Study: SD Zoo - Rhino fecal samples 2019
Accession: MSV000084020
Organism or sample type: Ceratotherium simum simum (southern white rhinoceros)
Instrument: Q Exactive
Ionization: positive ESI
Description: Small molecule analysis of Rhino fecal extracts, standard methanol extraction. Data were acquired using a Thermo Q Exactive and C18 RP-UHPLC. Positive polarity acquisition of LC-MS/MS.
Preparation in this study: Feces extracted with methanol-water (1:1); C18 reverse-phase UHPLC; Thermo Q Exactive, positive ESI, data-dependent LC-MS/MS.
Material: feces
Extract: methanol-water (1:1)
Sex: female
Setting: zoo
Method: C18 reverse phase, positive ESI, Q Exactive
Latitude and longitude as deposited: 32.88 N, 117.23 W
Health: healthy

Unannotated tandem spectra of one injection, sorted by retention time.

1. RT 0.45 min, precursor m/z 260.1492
dominant (> 33 %):
84.0809, 86.0965, 130.0865, 144.1019, 228.0978
intermediate (8–33 %):
70.0655, 100.0756, 101.0597, 112.0755, 126.0912

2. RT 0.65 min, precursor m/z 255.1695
dominant (> 33 %):
255.1705
intermediate (8–33 %):
101.0595, 105.0697, 236.1280
minor (≤ 8 %):
70.0655, 159.0947, 159.1906, 168.1376, 231.1839, 237.1231

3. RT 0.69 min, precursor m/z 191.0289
dominant (> 33 %):
191.0291
intermediate (8–33 %):
62.9822, 67.0546, 154.9415, 162.0551, 172.9520
minor (≤ 8 %):
55.0547, 165.0496

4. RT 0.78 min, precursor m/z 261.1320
dominant (> 33 %):
261.1302
intermediate (8–33 %):
86.0965
minor (≤ 8 %):
87.0669, 139.9637, 163.1395, 174.0511, 197.1746

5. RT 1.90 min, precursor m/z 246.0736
dominant (> 33 %):
86.0964, 246.0733
intermediate (8–33 %):
186.1485
minor (≤ 8 %):
87.1000, 115.1562

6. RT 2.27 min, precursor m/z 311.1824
dominant (> 33 %):
84.0806, 123.0435, 135.0546, 165.0167, 193.0975, 211.1074, 211.1429, 262.1280

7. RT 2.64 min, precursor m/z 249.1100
dominant (> 33 %):
249.1096
intermediate (8–33 %):
231.0537
minor (≤ 8 %):
78.0479, 84.0814

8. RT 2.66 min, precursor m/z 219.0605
dominant (> 33 %):
219.0607
intermediate (8–33 %):
175.0739, 209.0759
minor (≤ 8 %):
83.0857, 84.0809, 154.9432, 172.9517, 190.9622, 191.0672, 201.0514

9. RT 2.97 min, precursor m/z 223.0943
dominant (> 33 %):
223.0944
intermediate (8–33 %):
95.0492
minor (≤ 8 %):
80.1156, 104.0295, 130.8862, 132.0806, 135.1158, 176.9782, 199.9984

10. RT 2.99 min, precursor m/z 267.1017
dominant (> 33 %):
107.0491, 221.0962, 225.0909, 267.0992
intermediate (8–33 %):
119.0494, 145.0647, 179.0855, 207.0807, 239.1071, 249.0907

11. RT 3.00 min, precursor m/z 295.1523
dominant (> 33 %):
295.1514
intermediate (8–33 %):
277.0880, 277.1904
minor (≤ 8 %):
63.9205, 70.8865, 72.0812, 84.0808, 107.0865, 220.0387, 237.1106

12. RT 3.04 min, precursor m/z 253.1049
dominant (> 33 %):
253.1047
intermediate (8–33 %):
107.0489, 194.1181, 206.1539, 234.1484, 235.1326
minor (≤ 8 %):
52.9536, 224.9219, 231.2342

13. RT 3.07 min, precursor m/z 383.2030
dominant (> 33 %):
383.2036
intermediate (8–33 %):
72.0811
minor (≤ 8 %):
84.0807, 89.0851, 114.0738, 223.7906

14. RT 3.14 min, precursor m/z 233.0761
dominant (> 33 %):
233.0763
intermediate (8–33 %):
215.0652
minor (≤ 8 %):
69.0704, 84.0812, 159.1167

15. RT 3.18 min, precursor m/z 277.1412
dominant (> 33 %):
277.1411
intermediate (8–33 %):
124.0755
minor (≤ 8 %):
66.9134, 73.8740, 107.0494, 119.0857, 125.0905, 180.9244, 264.2432

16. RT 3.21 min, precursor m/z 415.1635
dominant (> 33 %):
245.0697, 263.0803
intermediate (8–33 %):
227.0589, 415.1637
minor (≤ 8 %):
189.0436, 209.0478, 228.0615, 246.0730, 264.0836, 268.0859

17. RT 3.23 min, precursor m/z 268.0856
dominant (> 33 %):
227.0593, 245.0697, 263.0803
intermediate (8–33 %):
107.0490
minor (≤ 8 %):
171.0327, 189.0431, 209.0481, 221.0956, 246.0727, 249.0901

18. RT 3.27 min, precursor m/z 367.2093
dominant (> 33 %):
367.2086
intermediate (8–33 %):
349.1986
minor (≤ 8 %):
73.0193, 84.0810, 85.0977, 101.0599, 133.9760, 275.7327

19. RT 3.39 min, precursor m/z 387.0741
dominant (> 33 %):
325.0728, 343.0480, 343.0858, 368.2126, 369.0637, 387.0758
intermediate (8–33 %):
50.9636, 132.1016, 197.0781, 221.9142

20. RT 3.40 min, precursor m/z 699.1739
dominant (> 33 %):
325.0739, 343.0856, 369.0645, 387.0747
intermediate (8–33 %):
249.0437, 388.0782
minor (≤ 8 %):
54.9452, 82.0121, 370.0680

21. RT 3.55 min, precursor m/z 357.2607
dominant (> 33 %):
281.1258, 325.1154, 357.2608
intermediate (8–33 %):
209.0787, 326.1185
minor (≤ 8 %):
77.9834, 137.0567, 203.0692, 212.8555, 282.1290

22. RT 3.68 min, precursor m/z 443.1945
dominant (> 33 %):
259.0853, 277.0959
intermediate (8–33 %):
241.0747, 443.1949
minor (≤ 8 %):
118.0863, 160.0970, 223.0637, 260.0878, 278.0994, 302.1965

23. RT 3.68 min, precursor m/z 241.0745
dominant (> 33 %):
241.0741
intermediate (8–33 %):
185.0482, 203.0590, 211.0645, 223.0629
minor (≤ 8 %):
56.9653, 167.0375, 197.0482, 199.0751, 229.0747

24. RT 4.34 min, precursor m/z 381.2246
dominant (> 33 %):
381.2240
minor (≤ 8 %):
313.2731

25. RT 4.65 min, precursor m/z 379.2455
dominant (> 33 %):
379.2471
minor (≤ 8 %):
104.0182, 107.0217, 237.8819, 336.0249

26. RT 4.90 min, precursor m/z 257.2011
dominant (> 33 %):
140.0681, 257.2014
intermediate (8–33 %):
134.0963
minor (≤ 8 %):
145.1012, 207.9599

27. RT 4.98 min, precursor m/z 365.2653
dominant (> 33 %):
365.2669
minor (≤ 8 %):
61.9206, 67.0098, 126.0518

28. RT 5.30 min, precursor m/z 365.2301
dominant (> 33 %):
365.2287
minor (≤ 8 %):
69.9060, 70.9699, 95.0859, 100.9588, 100.9670, 112.8745, 123.0421, 298.7363

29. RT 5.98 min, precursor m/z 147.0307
dominant (> 33 %):
124.0149
intermediate (8–33 %):
123.9643, 142.0254
minor (≤ 8 %):
64.9276, 97.0077, 105.9538, 119.0856, 122.0191, 130.0288, 147.0307

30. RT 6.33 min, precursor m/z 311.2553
dominant (> 33 %):
311.2552
intermediate (8–33 %):
123.0414, 181.0834, 237.1101
minor (≤ 8 %):
60.0102, 119.0993, 152.0289, 193.0829, 253.1414, 286.7934

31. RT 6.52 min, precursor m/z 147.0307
dominant (> 33 %):
124.0149
intermediate (8–33 %):
123.9644, 142.0253
minor (≤ 8 %):
64.9276, 97.0074, 105.0699, 105.9536, 119.0857, 122.0192, 147.0308

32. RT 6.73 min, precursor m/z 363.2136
dominant (> 33 %):
363.2140
intermediate (8–33 %):
90.9767
minor (≤ 8 %):
70.0818, 86.9776, 98.9654, 104.0567, 150.8655, 158.9639, 345.2364

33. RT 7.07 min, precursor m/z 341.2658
dominant (> 33 %):
341.2661
minor (≤ 8 %):
121.8521, 123.0413, 137.0573, 149.0411, 188.9131, 209.0792, 311.1516

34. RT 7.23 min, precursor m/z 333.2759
dominant (> 33 %):
333.2763
minor (≤ 8 %):
86.0486, 91.0538, 110.0653, 329.7181

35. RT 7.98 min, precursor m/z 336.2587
dominant (> 33 %):
336.2588
intermediate (8–33 %):
64.9777
minor (≤ 8 %):
51.0275, 98.8799, 161.1651, 313.7326

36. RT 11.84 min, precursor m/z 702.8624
dominant (> 33 %):
90.9766, 158.9640, 226.9514
intermediate (8–33 %):
362.9268
minor (≤ 8 %):
65.9074, 294.9390, 341.7491, 403.7832

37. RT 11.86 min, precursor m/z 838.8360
dominant (> 33 %):
90.9766, 158.9640, 226.9515
intermediate (8–33 %):
91.8700, 362.9254
minor (≤ 8 %):
57.0575, 65.0639, 278.7052, 704.6797
